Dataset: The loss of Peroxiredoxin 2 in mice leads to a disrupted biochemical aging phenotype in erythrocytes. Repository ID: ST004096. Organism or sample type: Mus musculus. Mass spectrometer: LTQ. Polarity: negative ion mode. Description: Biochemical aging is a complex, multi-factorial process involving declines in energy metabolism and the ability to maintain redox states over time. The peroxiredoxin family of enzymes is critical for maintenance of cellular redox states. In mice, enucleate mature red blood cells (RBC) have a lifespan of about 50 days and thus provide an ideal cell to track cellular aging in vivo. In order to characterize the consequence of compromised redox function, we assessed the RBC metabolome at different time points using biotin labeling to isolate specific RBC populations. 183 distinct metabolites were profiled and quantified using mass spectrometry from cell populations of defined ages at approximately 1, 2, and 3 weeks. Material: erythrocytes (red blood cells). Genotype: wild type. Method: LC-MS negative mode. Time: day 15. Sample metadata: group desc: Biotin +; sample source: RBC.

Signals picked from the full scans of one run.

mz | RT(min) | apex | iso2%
286.2 | 5.28 | 8.5e3 | -
492.5 | 5.28 | 7.0e3 | -
324.6 | 5.28 | 6.8e3 | -
540.6 | 5.28 | 6.3e3 | -
407.6 | 5.28 | 5.9e3 | -
558.3 | 5.28 | 4.9e3 | -
529.2 | 5.28 | 4.2e3 | -
361.0 | 5.28 | 4.1e3 | -
203.2 | 5.28 | 3.4e3 | -
885.3 | 5.28 | 3.3e3 | -
793.5 | 5.28 | 3.0e3 | -
390.2 | 5.28 | 3.0e3 | -
208.2 | 5.29 | 1.3e4 | -
260.5 | 5.29 | 1.2e4 | -
532.2 | 5.29 | 1.2e4 | -
809.7 | 5.29 | 1.2e4 | -
476.3 | 5.29 | 1.1e4 | -
516.9 | 5.29 | 1.1e4 | -
348.4 | 5.29 | 9.9e3 | -
237.2 | 5.29 | 8.8e3 | -
834.5 | 5.29 | 8.8e3 | -
422.2 | 5.29 | 8.5e3 | -
169.2 | 5.29 | 7.4e3 | -
391.2 | 5.29 | 6.1e3 | -
452.5 | 5.29 | 6.1e3 | -
538.8 | 5.29 | 5.6e3 | -
620.2 | 5.29 | 5.1e3 | -
595.5 | 5.29 | 4.9e3 | -
244.1 | 5.29 | 4.8e3 | -
626.3 | 5.29 | 3.7e3 | -
718.5 | 5.29 | 3.4e3 | -
756.7 | 5.29 | 3.2e3 | -
886.7 | 5.29 | 2.9e3 | -
861.6 | 5.29 | 1.3e4 | -
268.3 | 5.29 | 1.3e4 | -
102.1 | 5.29 | 1.2e4 | -
411.4 | 5.29 | 1.2e4 | -
217.2 | 5.29 | 1.1e4 | -
373.3 | 5.29 | 1.1e4 | -
130.2 | 5.29 | 1.0e4 | -
